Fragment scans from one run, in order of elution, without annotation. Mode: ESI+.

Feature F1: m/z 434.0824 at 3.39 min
89.9903, 10; 101.0207, 9; 113.0120, 10; 117.0695, 9; 126.0619, 12; 133.0653, 13; 139.0308, 27; 151.0764, 13; 153.0445, 12; 172.0685, 10; 177.0081, 27; 179.0264, 11; 189.0961, 11; 206.0516, 17; 207.0328, 10; 208.0447, 27; 209.0574, 10; 210.0416, 11; 229.0924, 10; 267.1022, 9; 300.0885, 10; 300.1161, 9; 322.1714, 10; 333.2415, 13; 334.1540, 10; 355.1830, 12; 359.1526, 10; 359.2205, 9; 364.1292, 10; 377.1472, 9; 386.1908, 11; 387.1685, 9; 415.3071, 10; 419.6660, 11; 431.3077, 10; 432.1003, 100.

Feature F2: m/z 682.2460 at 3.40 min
133.1045, 16; 159.1206, 18; 181.1091, 16; 189.0113, 15; 221.1143, 19; 245.1259, 15; 276.1642, 22; 293.1244, 14; 295.1381, 14; 306.1240, 15; 322.1669, 22; 337.1437, 18; 355.1866, 42; 373.2029, 15; 388.1481, 20; 397.0793, 15; 413.2657, 18; 452.1053, 18; 484.1890, 15; 523.2706, 18; 527.2151, 20; 558.2892, 17; 583.2770, 17; 587.2007, 17; 623.2370, 16; 638.2369, 24; 664.2601, 18; 664.4059, 48; 665.2714, 21; 665.3975, 37; 666.2607, 29; 666.3616, 100; 667.3609, 42; 668.3953, 27; 678.3660, 16; 680.2581, 18.

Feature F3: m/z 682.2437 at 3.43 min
131.0802, 30; 145.0688, 31; 158.0881, 26; 165.0951, 29; 222.1014, 31; 226.0365, 27; 229.1347, 30; 236.0850, 30; 249.0820, 39; 256.0895, 30; 258.1564, 29; 297.1175, 30; 298.1166, 27; 340.1358, 28; 364.1521, 27; 400.2902, 38; 401.2962, 48; 441.2218, 27; 498.2084, 33; 526.2006, 47; 541.2307, 28; 563.3319, 47; 567.1974, 36; 567.2519, 27; 569.1898, 27; 619.2446, 31; 626.2009, 36; 664.4038, 76; 665.3972, 56; 666.2697, 30; 666.3614, 100; 667.3578, 73; 668.2996, 31; 678.8742, 31; 679.4228, 38; 680.2769, 41.

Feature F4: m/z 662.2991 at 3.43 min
191.0661, 36; 201.1678, 42; 224.0512, 41; 249.0856, 48; 263.1492, 36; 265.1642, 46; 288.1239, 37; 289.1889, 35; 307.1201, 40; 336.0558, 35; 339.1467, 64; 377.1899, 46; 390.1975, 45; 402.2034, 37; 406.1522, 40; 420.2290, 53; 443.1643, 52; 464.7043, 54; 465.2063, 35; 466.2198, 41; 469.2024, 41; 501.2469, 36; 512.2241, 35; 519.2744, 35; 521.2060, 38; 529.1230, 36; 540.2256, 94; 547.2539, 73; 548.2721, 62; 567.2638, 40; 592.2365, 43; 613.2416, 43; 643.3472, 39; 644.3159, 100; 646.2900, 44; 647.7551, 47.

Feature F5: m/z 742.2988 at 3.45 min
139.0985, 45; 225.0442, 38; 277.1167, 54; 294.0793, 35; 314.1248, 54; 336.2163, 39; 360.1907, 36; 374.2082, 54; 375.2270, 40; 379.2566, 43; 392.2415, 47; 398.1315, 49; 416.1425, 46; 478.2166, 65; 503.5574, 43; 512.2491, 43; 514.7112, 37; 529.5167, 38; 564.7781, 40; 568.2454, 76; 601.7227, 39; 655.2830, 35; 655.3391, 38; 678.1432, 43; 692.4381, 35; 699.2969, 80; 712.2872, 100; 713.2921, 46; 722.2960, 39; 725.2794, 37; 726.3146, 40; 727.3563, 39; 739.2721, 40; 739.3139, 36; 740.3035, 98; 740.4261, 77.

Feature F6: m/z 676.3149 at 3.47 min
121.1175, 34; 138.0185, 33; 155.1022, 29; 176.0354, 31; 180.1037, 29; 201.1253, 34; 307.0647, 33; 316.1312, 33; 322.1714, 29; 349.2427, 33; 356.2191, 35; 368.1884, 34; 378.1836, 52; 378.7527, 33; 412.1942, 35; 435.2134, 34; 455.3055, 40; 458.1848, 35; 478.2111, 33; 540.7767, 35; 543.2693, 31; 554.2370, 100; 555.2303, 61; 620.2827, 30; 624.2650, 50; 642.2744, 34; 644.2813, 35; 648.3829, 35; 656.2906, 44; 657.3066, 58; 658.2889, 49; 658.3278, 56; 659.3235, 34; 660.2701, 30; 662.4493, 35; 673.3132, 32.

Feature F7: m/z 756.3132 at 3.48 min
125.0539, 41; 185.0947, 43; 197.1405, 48; 221.0881, 54; 245.0822, 49; 249.1836, 48; 273.1497, 45; 277.1215, 48; 304.1216, 48; 305.1474, 66; 335.1551, 41; 349.1729, 100; 354.1729, 44; 356.2207, 47; 385.2560, 40; 388.2734, 43; 390.1619, 43; 422.2137, 43; 430.1532, 50; 431.1420, 46; 505.2555, 41; 535.2376, 52; 569.2464, 40; 582.2659, 44; 583.2655, 40; 644.4869, 43; 666.6047, 41; 676.3456, 51; 698.3099, 45; 712.3263, 43; 714.3214, 43; 716.3257, 53; 738.3419, 68; 739.3214, 46; 740.8354, 44; 752.4013, 56.

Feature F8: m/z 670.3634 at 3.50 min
107.0837, 5; 110.0634, 7; 128.0697, 6; 140.1072, 5; 144.1007, 12; 150.0948, 8; 168.1339, 5; 175.0231, 6; 176.1135, 7; 196.1093, 5; 201.1322, 5; 216.1404, 8; 223.1287, 5; 230.1631, 7; 233.1556, 5; 236.1766, 5; 244.1113, 6; 252.1580, 6; 276.1596, 7; 277.1624, 5; 294.1762, 7; 303.1924, 5; 321.1335, 5; 347.2153, 5; 385.1781, 5; 544.2628, 5; 620.3478, 13; 621.3707, 6; 624.2670, 5; 634.2373, 5; 652.3193, 6; 652.3799, 100; 653.3843, 39; 654.3823, 9; 656.2958, 9; 668.2856, 18.

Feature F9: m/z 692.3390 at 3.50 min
144.1007, 46; 159.1157, 43; 185.1029, 36; 190.0885, 100; 224.0861, 33; 226.0514, 34; 239.1095, 36; 245.0761, 32; 297.1793, 36; 299.1161, 34; 305.1047, 33; 321.0973, 32; 321.1419, 67; 359.2132, 33; 360.1076, 41; 366.2019, 36; 367.1841, 68; 371.1847, 46; 380.1330, 36; 389.1525, 33; 393.1750, 32; 413.2698, 34; 421.1270, 35; 423.2123, 31; 450.2286, 36; 540.2141, 35; 552.2548, 78; 624.2672, 50; 629.2903, 44; 637.2688, 34; 640.2225, 54; 643.2755, 35; 655.6193, 46; 656.3127, 32; 674.3423, 34; 689.3242, 42.

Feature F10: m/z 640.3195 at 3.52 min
108.0434, 9; 110.0613, 8; 116.0687, 24; 126.0581, 10; 149.0968, 9; 150.0509, 10; 159.1407, 12; 166.0835, 8; 202.0946, 10; 214.1193, 10; 224.0452, 9; 228.1116, 8; 238.1104, 8; 248.1920, 10; 251.1541, 8; 280.1660, 9; 280.1907, 8; 292.1041, 12; 308.1957, 14; 331.2005, 9; 376.2319, 12; 377.2485, 9; 379.7993, 11; 444.1727, 8; 480.2588, 9; 485.2127, 8; 516.7584, 10; 530.3009, 9; 576.2476, 9; 578.3419, 8; 594.2694, 17; 597.2593, 13; 622.3340, 100; 623.3347, 20; 624.3361, 9; 626.2838, 30.

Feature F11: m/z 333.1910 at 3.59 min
91.0469, 41; 105.0645, 46; 125.0608, 45; 131.0848, 55; 135.0818, 50; 137.0641, 62; 141.0700, 55; 150.0973, 55; 151.0741, 52; 161.0924, 43; 161.1354, 48; 163.0788, 45; 168.0746, 45; 169.0881, 78; 185.0732, 46; 185.1301, 41; 203.1854, 41; 211.1248, 52; 213.1537, 47; 224.1020, 56; 225.1638, 44; 235.0497, 42; 245.1510, 46; 255.1763, 92; 256.1047, 44; 258.2812, 54; 263.1074, 42; 269.1522, 44; 271.1703, 44; 271.2097, 56; 285.2801, 44; 315.1805, 41; 331.1020, 91; 331.1369, 100; 331.1776, 59; 331.2079, 42.

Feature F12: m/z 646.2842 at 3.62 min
117.0761, 11; 121.1089, 9; 124.0370, 10; 133.8748, 10; 143.0292, 10; 149.0241, 10; 168.0953, 11; 197.0877, 9; 200.0265, 12; 216.1394, 15; 242.0607, 10; 255.1344, 10; 276.1614, 14; 280.1078, 23; 282.1027, 12; 288.2323, 10; 303.1927, 10; 338.2596, 10; 353.1854, 11; 382.2276, 11; 386.2572, 13; 440.6617, 12; 560.2899, 10; 568.1227, 12; 581.2466, 10; 595.2637, 18; 601.3818, 9; 614.8279, 12; 615.7856, 10; 628.3001, 100; 629.3046, 48; 630.2988, 68; 630.3625, 11; 631.3023, 11; 644.2860, 14; 644.3546, 16.

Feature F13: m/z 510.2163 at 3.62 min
138.1053, 75; 145.9740, 62; 147.8264, 59; 185.0679, 59; 193.0880, 68; 209.9843, 68; 243.1083, 81; 248.1547, 62; 271.1279, 75; 277.1642, 60; 283.1096, 67; 288.9185, 57; 292.2260, 60; 335.1666, 65; 354.1622, 76; 367.1321, 100; 369.1902, 63; 371.1697, 60; 379.2609, 62; 395.1311, 81; 408.1564, 63; 408.2569, 65; 415.1739, 60; 424.3639, 59; 438.2148, 89; 439.2756, 59; 446.6681, 73; 451.0064, 78; 465.2068, 87; 467.6868, 73; 471.6545, 67; 480.1461, 60; 482.6961, 81; 487.0826, 70; 495.3215, 63; 499.2445, 79.

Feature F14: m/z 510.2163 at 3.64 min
139.1222, 46; 161.0572, 39; 181.1150, 36; 187.0169, 34; 201.1321, 39; 206.1236, 44; 224.0158, 37; 226.0847, 43; 229.1712, 34; 235.0987, 38; 242.0979, 37; 250.1841, 38; 271.0625, 38; 283.2136, 34; 285.1728, 34; 301.2244, 41; 306.1349, 50; 306.2011, 45; 340.6686, 34; 343.1303, 34; 346.1524, 43; 355.2005, 37; 361.1398, 43; 372.1981, 38; 374.1702, 41; 394.2141, 37; 407.2083, 44; 438.2167, 54; 442.1375, 34; 445.8022, 37; 460.1516, 41; 460.7195, 40; 464.1961, 100; 501.2386, 34; 503.6832, 38; 508.3702, 35.

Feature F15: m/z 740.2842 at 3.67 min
158.1058, 66; 164.1122, 54; 175.0443, 75; 194.9312, 54; 243.0958, 49; 282.1527, 48; 298.1409, 56; 315.1946, 49; 316.1104, 51; 321.1475, 56; 327.1776, 48; 349.1317, 55; 371.2233, 74; 374.1148, 51; 376.2632, 54; 377.1979, 60; 389.2471, 51; 406.1886, 59; 436.8513, 59; 492.2303, 70; 519.2093, 51; 526.2297, 53; 540.2198, 66; 542.9965, 49; 584.2524, 85; 596.2197, 49; 612.2448, 52; 633.2567, 56; 637.2485, 51; 643.2765, 67; 652.2753, 100; 662.3274, 49; 678.2750, 55; 722.3055, 66; 723.2997, 61; 724.2849, 57.

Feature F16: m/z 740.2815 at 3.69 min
116.0748, 54; 126.0889, 55; 178.0481, 53; 185.0110, 53; 185.1008, 54; 218.0835, 64; 242.1411, 55; 243.1207, 55; 249.0823, 90; 308.1052, 60; 324.1358, 61; 356.1611, 59; 359.1795, 64; 365.1591, 54; 402.1399, 53; 406.1566, 54; 424.2982, 58; 435.2929, 58; 437.1935, 72; 584.2454, 87; 624.2689, 55; 634.2579, 57; 635.8025, 64; 646.2675, 75; 659.6516, 54; 680.0367, 54; 684.2780, 55; 686.3137, 71; 696.3199, 82; 697.2841, 65; 698.3038, 55; 722.2938, 96; 724.3033, 79; 736.3010, 79; 736.4610, 60; 738.3621, 100.

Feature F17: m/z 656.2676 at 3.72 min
116.0706, 13; 126.0937, 8; 138.0891, 9; 152.0348, 7; 156.1027, 8; 171.1253, 9; 189.0798, 8; 216.1413, 9; 224.0486, 16; 226.0455, 10; 227.1154, 7; 239.0640, 8; 244.1341, 20; 245.1312, 8; 252.0488, 7; 254.1218, 7; 271.2007, 7; 280.1086, 20; 284.1222, 7; 327.1890, 10; 332.1776, 9; 380.1611, 8; 437.1934, 64; 438.1968, 46; 439.1986, 17; 441.1864, 11; 443.1782, 10; 533.1236, 8; 546.1553, 7; 594.2640, 8; 596.2832, 11; 624.2646, 100; 625.2716, 33; 626.2706, 37; 627.2755, 15; 654.3088, 8.

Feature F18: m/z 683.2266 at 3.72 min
131.0851, 54; 137.0644, 66; 148.1123, 62; 183.0837, 47; 187.1505, 52; 192.9500, 61; 196.0557, 51; 205.0538, 45; 225.0836, 52; 228.9997, 52; 244.1399, 53; 249.1404, 47; 270.1887, 65; 277.1216, 70; 292.1788, 51; 307.1250, 46; 314.0797, 47; 386.1131, 48; 408.2225, 46; 439.1594, 52; 465.1517, 46; 483.2008, 100; 496.2040, 51; 517.1570, 55; 524.2285, 46; 535.2372, 50; 571.2727, 50; 581.2186, 49; 586.2094, 52; 625.8770, 49; 639.2570, 96; 646.3040, 49; 664.2629, 59; 665.2650, 54; 667.3366, 47; 681.3827, 65.

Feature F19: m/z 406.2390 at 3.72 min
152.0299, 56; 159.1336, 50; 166.0859, 49; 188.0390, 53; 200.0352, 49; 204.9997, 50; 210.1288, 42; 213.0819, 49; 238.0496, 48; 250.1151, 64; 259.1332, 57; 266.0730, 46; 267.0445, 57; 276.1332, 57; 277.0553, 62; 306.1374, 53; 323.2306, 100; 327.0882, 76; 329.2476, 44; 329.6558, 41; 331.1859, 44; 333.7441, 57; 342.6775, 41; 349.1286, 52; 388.2057, 50; 403.2539, 40; 404.2104, 64; 404.2523, 28.

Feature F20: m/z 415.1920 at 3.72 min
91.0509, 7; 107.0881, 10; 119.0859, 100; 120.0872, 17; 130.0005, 7; 135.0799, 8; 146.1089, 9; 147.0655, 8; 148.0905, 10; 160.0798, 9; 178.0590, 8; 204.9626, 7; 207.0535, 6; 211.1310, 7; 222.1168, 7; 228.1152, 11; 231.2185, 8; 237.1080, 7; 248.1739, 7; 249.1718, 9; 265.2459, 8; 281.2080, 6; 293.8787, 7; 301.1384, 7; 310.2297, 7; 313.1282, 12; 315.1387, 7; 350.1221, 9; 350.2264, 6; 352.2068, 7; 354.2920, 9; 367.2013, 9; 372.2023, 7; 385.2064, 8; 388.1570, 8; 413.2633, 10.

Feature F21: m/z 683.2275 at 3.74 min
155.1077, 44; 205.0682, 66; 218.1515, 51; 235.0686, 46; 239.1072, 54; 249.0837, 56; 265.0807, 53; 271.0531, 44; 271.0858, 47; 272.2437, 49; 276.1288, 52; 307.1237, 74; 309.0847, 47; 311.0752, 49; 321.1423, 60; 335.1673, 51; 339.1513, 87; 386.1342, 94; 387.1424, 56; 410.1296, 49; 437.1926, 100; 449.1522, 59; 465.1854, 45; 483.1857, 93; 507.1896, 82; 517.2025, 47; 523.1949, 72; 554.5356, 68; 590.1093, 56; 607.2535, 49; 639.2382, 59; 646.2758, 61; 661.2963, 51; 663.3582, 45; 664.2497, 93; 665.4926, 49.

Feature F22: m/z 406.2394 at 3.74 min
133.9856, 71; 135.0080, 65; 141.1271, 67; 156.0634, 59; 157.1068, 50; 166.0853, 100; 167.0858, 49; 179.0750, 74; 185.0845, 56; 196.0613, 71; 204.1601, 49; 213.1398, 60; 214.0355, 60; 221.1096, 51; 221.1510, 47; 222.1109, 47; 225.1076, 58; 245.1080, 62; 250.0932, 53; 257.1669, 62; 258.1092, 49; 260.9883, 60; 290.1551, 46; 306.1367, 96; 313.0791, 56; 323.2307, 73; 329.2405, 46; 348.2184, 47; 356.1619, 53; 358.1250, 56; 359.1350, 49; 367.9684, 56; 369.1948, 58; 371.1590, 50; 377.1678, 51; 403.2534, 91.

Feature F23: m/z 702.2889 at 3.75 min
196.0622, 7; 236.0918, 7; 244.1362, 7; 250.0900, 8; 251.0950, 6; 254.1028, 6; 264.0838, 8; 283.1236, 6; 292.1382, 6; 321.1441, 14; 322.1451, 8; 344.0744, 7; 352.1434, 7; 400.1390, 11; 438.1969, 10; 450.1890, 7; 502.2781, 9; 541.2267, 7; 542.2175, 8; 543.2342, 8; 583.2231, 7; 602.2242, 9; 627.2322, 7; 654.2643, 14; 655.2620, 10; 668.2946, 14; 669.2974, 9; 670.2859, 12; 671.2916, 13; 680.2733, 13; 681.2722, 13; 682.2833, 8; 689.7930, 6; 698.2838, 100; 699.2880, 60; 700.2957, 39.

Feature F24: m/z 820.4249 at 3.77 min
214.1314, 4; 341.1833, 4; 406.2566, 23; 407.2603, 9; 409.2482, 4; 437.1933, 100; 438.1985, 23; 438.2672, 5; 439.1943, 4; 696.3202, 6.

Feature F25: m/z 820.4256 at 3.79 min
90.9218, 8; 150.1268, 7; 164.0793, 6; 243.1023, 8; 297.1044, 7; 307.1388, 9; 348.1809, 7; 357.1312, 7; 370.1140, 7; 375.0333, 6; 378.0066, 8; 405.2632, 12; 407.2570, 9; 408.2610, 7; 411.2100, 7; 423.7128, 8; 426.2235, 7; 427.0332, 9; 437.1937, 100; 438.1919, 43; 439.1951, 15; 447.2239, 7; 455.1369, 7; 476.1562, 8; 478.2429, 7; 494.2596, 7; 503.1522, 7; 503.5272, 7; 513.2055, 6; 547.2020, 6; 562.3369, 7; 585.4480, 7; 774.2139, 17; 787.3594, 10; 805.3503, 7; 818.2575, 6.

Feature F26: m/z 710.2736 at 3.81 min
153.8361, 35; 205.0614, 35; 243.1146, 34; 259.1073, 35; 260.1205, 34; 307.1187, 48; 321.1422, 72; 394.1347, 48; 396.1351, 51; 407.1600, 37; 412.1414, 36; 414.1487, 49; 423.1842, 34; 437.1976, 37; 438.1937, 48; 512.2098, 40; 553.2669, 38; 554.2325, 73; 555.2324, 58; 595.2274, 58; 609.2390, 39; 613.2465, 79; 615.2568, 36; 634.2517, 44; 635.2510, 36; 648.2645, 55; 652.2698, 84; 666.2726, 87; 668.2689, 63; 672.3185, 47; 692.2908, 100; 693.2921, 74; 694.4062, 44; 695.2751, 37; 695.4202, 38; 696.3165, 46.

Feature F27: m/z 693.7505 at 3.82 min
144.1012, 20; 185.1023, 19; 277.1182, 29; 280.1039, 23; 287.1624, 16; 324.1168, 19; 345.2052, 28; 355.1292, 16; 437.1853, 16; 441.1768, 21; 457.1836, 16; 496.1921, 19; 510.2700, 16; 513.1980, 19; 540.2161, 41; 581.2191, 16; 583.2203, 23; 596.2753, 53; 599.2289, 41; 606.2593, 20; 624.2637, 26; 640.2854, 29; 652.2607, 36; 654.2442, 19; 656.2975, 60; 657.2920, 40; 660.3048, 19; 668.2883, 19; 672.3048, 23; 673.3025, 19; 674.3146, 32; 678.2709, 100; 679.2727, 62; 680.2725, 18; 690.3532, 29; 691.3728, 23.

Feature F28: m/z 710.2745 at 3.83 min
205.0557, 17; 249.0846, 56; 256.0795, 20; 321.1418, 28; 339.1495, 25; 340.1570, 19; 394.1431, 35; 395.1413, 16; 411.1776, 16; 412.1478, 31; 457.1700, 19; 464.2005, 20; 510.2014, 17; 554.2297, 65; 555.2254, 16; 595.2368, 18; 597.2405, 14; 610.2122, 23; 613.2446, 41; 615.2448, 20; 630.3008, 17; 648.2618, 40; 650.2757, 15; 651.2656, 35; 652.2604, 21; 654.2415, 28; 655.2411, 29; 656.2442, 14; 656.3112, 16; 666.2745, 84; 667.2850, 17; 674.3226, 21; 692.2908, 100; 693.2997, 31; 694.2903, 47; 695.2895, 19.

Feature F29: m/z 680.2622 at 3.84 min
116.0711, 43; 119.0916, 50; 132.0070, 40; 195.0368, 44; 204.0999, 39; 224.0871, 40; 230.1482, 49; 236.0974, 44; 242.1050, 39; 254.0420, 39; 259.0975, 49; 264.9668, 40; 270.1490, 39; 279.1922, 42; 288.8745, 47; 301.1298, 54; 314.2203, 46; 322.0076, 59; 339.1566, 79; 349.1280, 42; 356.1912, 58; 396.1801, 40; 427.1685, 40; 427.1972, 52; 438.0543, 46; 450.2079, 42; 457.1819, 45; 464.1900, 48; 563.2144, 40; 568.2601, 43; 585.4040, 41; 626.2881, 40; 627.2748, 51; 636.2592, 95; 641.3088, 43; 644.3211, 100.

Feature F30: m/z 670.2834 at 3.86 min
98.0585, 4; 116.0709, 7; 140.0722, 4; 156.1016, 7; 166.0514, 5; 199.1089, 5; 224.0469, 7; 244.1327, 12; 245.1162, 6; 252.1140, 5; 253.1034, 4; 260.1671, 4; 280.1082, 8; 282.1103, 6; 286.1445, 6; 299.1611, 6; 322.1197, 18; 323.1194, 4; 455.1966, 5; 456.1933, 7; 611.2720, 4; 624.2670, 5; 628.3015, 6; 638.2830, 100; 639.2844, 32; 640.2823, 33; 641.2846, 6.

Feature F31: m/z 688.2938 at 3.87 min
116.0703, 13; 126.0554, 9; 141.0512, 6; 156.0630, 7; 156.1019, 7; 166.0512, 13; 224.0451, 11; 235.0879, 5; 244.1341, 12; 260.1653, 13; 266.0595, 8; 269.1131, 7; 276.1116, 5; 280.1111, 14; 286.1446, 13; 299.1624, 5; 322.1209, 21; 323.1260, 11; 325.1147, 6; 396.1484, 8; 406.2599, 6; 424.1671, 6; 455.1935, 16; 458.2153, 8; 459.2724, 6; 611.2706, 10; 620.2700, 10; 638.2819, 100; 639.2856, 38; 640.2802, 52; 641.2844, 15; 670.3109, 81; 671.3147, 36; 672.3071, 32; 673.3071, 27; 685.2515, 8.

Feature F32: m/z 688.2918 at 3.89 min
116.0706, 8; 138.0888, 6; 149.0932, 10; 166.0466, 9; 181.0961, 6; 184.0621, 8; 184.0948, 9; 199.1122, 10; 216.1374, 7; 224.0874, 7; 244.1341, 17; 245.1375, 6; 258.1491, 6; 266.0548, 8; 280.1096, 23; 281.0894, 7; 286.1442, 9; 294.1250, 6; 295.1230, 7; 297.1533, 6; 322.1217, 15; 324.1166, 7; 379.1444, 7; 437.1820, 6; 455.1895, 16; 495.2193, 6; 596.2822, 6; 611.2690, 7; 638.2824, 77; 639.2861, 36; 640.2809, 41; 641.2862, 12; 670.3080, 100; 671.3121, 31; 672.3077, 25; 673.3113, 10.

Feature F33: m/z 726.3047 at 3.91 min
166.0850, 12; 180.0986, 10; 267.1279, 13; 268.1312, 10; 277.1161, 40; 291.1350, 12; 293.1076, 10; 305.1425, 18; 323.1552, 10; 335.1613, 16; 349.1746, 24; 351.1760, 11; 356.1529, 9; 367.1837, 67; 373.1219, 10; 400.1497, 12; 423.2119, 11; 449.2118, 9; 450.2172, 15; 462.2166, 12; 495.2212, 10; 508.2273, 10; 544.2695, 12; 552.2480, 23; 553.2603, 12; 555.2462, 9; 646.3318, 19; 647.3337, 14; 682.3072, 44; 683.3134, 12; 684.3105, 16; 690.3569, 100; 691.3566, 52; 697.3101, 14; 710.3069, 15; 724.3181, 19.

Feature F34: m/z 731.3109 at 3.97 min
277.1168, 7; 367.1840, 6; 368.1854, 5; 647.3301, 4; 684.3082, 5; 690.3567, 13; 691.3587, 10; 692.3595, 6; 727.3363, 47; 728.3318, 100; 729.3339, 48.

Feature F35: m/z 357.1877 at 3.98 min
99.0800, 47; 144.0997, 46; 151.0619, 36; 203.0520, 45; 234.0925, 59; 243.1298, 44; 270.9769, 38; 276.0883, 50; 277.2104, 39; 279.1089, 37; 280.8971, 44; 291.0702, 45; 292.1101, 35; 295.1279, 34; 308.0561, 36; 308.9404, 41; 311.0988, 39; 313.3282, 37; 314.6647, 65; 315.1697, 44; 323.2262, 74; 327.0550, 38; 336.1361, 44; 336.2511, 30; 337.1877, 34; 337.2791, 43; 339.2445, 39; 340.2129, 37; 341.1937, 41; 355.1855, 100; 355.2824, 30.

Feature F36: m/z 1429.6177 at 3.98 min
726.3337, 100; 727.3347, 45; 728.3306, 42; 729.3341, 11.

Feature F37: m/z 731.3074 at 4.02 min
277.1162, 9; 305.1474, 7; 323.1626, 5; 335.1550, 5; 349.1768, 4; 350.1788, 11; 351.1808, 6; 365.1683, 6; 367.1846, 9; 423.2219, 4; 463.2182, 4; 553.2523, 4; 557.2344, 5; 647.3366, 6; 648.3182, 4; 683.3131, 5; 684.3056, 11; 687.3055, 4; 690.3528, 16; 691.3593, 17; 692.3608, 5; 727.3362, 52; 728.3333, 100; 729.3328, 67.

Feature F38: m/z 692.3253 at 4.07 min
121.0321, 11; 132.1058, 10; 135.0029, 9; 156.1051, 9; 184.0965, 20; 185.1137, 11; 200.1079, 11; 202.1060, 9; 226.0642, 11; 230.1221, 9; 238.0858, 13; 253.1084, 10; 253.1576, 9; 259.1321, 9; 266.1210, 10; 269.1030, 9; 301.2032, 9; 310.1187, 34; 311.1294, 13; 312.1150, 12; 315.1979, 17; 346.1815, 9; 377.2092, 10; 387.2430, 9; 422.2589, 13; 486.8625, 9; 496.6682, 11; 514.2192, 11; 561.2496, 9; 595.6119, 10; 642.3323, 21; 644.3159, 9; 674.3411, 100; 675.3471, 35; 676.3424, 22; 690.3245, 13.

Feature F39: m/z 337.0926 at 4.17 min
45.0288, 51; 122.1093, 48; 129.0713, 44; 134.9957, 52; 139.1499, 59; 143.1026, 57; 151.1105, 46; 161.1349, 72; 177.1353, 59; 190.1673, 51; 193.1648, 61; 215.1422, 50; 239.1798, 43; 245.2314, 52; 258.2902, 48; 277.1999, 76; 278.1051, 45; 282.2489, 46; 289.1782, 45; 290.2180, 46; 307.6679, 63; 319.2260, 51; 319.7857, 56; 326.6657, 52; 335.1857, 96; 335.2193, 100.

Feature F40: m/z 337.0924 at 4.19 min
122.0652, 58; 125.1294, 53; 131.0867, 51; 133.0673, 54; 144.1010, 71; 165.0154, 55; 177.1246, 45; 187.0325, 49; 194.9528, 54; 215.1742, 43; 233.1581, 53; 237.1006, 43; 254.8602, 49; 267.1212, 45; 269.9551, 56; 275.8958, 57; 277.2825, 42; 286.2043, 42; 288.7247, 45; 290.2043, 45; 290.8857, 45; 291.1747, 47; 299.2654, 48; 307.1408, 56; 317.1504, 42; 317.1965, 49; 319.2216, 72; 321.3319, 47; 326.2449, 63; 335.2217, 100.

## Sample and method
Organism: Cyanobacteria
Instrument: maXis
Preparation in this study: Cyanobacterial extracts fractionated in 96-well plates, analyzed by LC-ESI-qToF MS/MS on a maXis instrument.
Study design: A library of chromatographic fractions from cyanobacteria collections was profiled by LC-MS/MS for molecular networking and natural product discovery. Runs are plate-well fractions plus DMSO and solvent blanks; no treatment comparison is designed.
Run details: method: LC-ESI-qToF MS/MS, maXis
Study: Cyanobacteria
MassIVE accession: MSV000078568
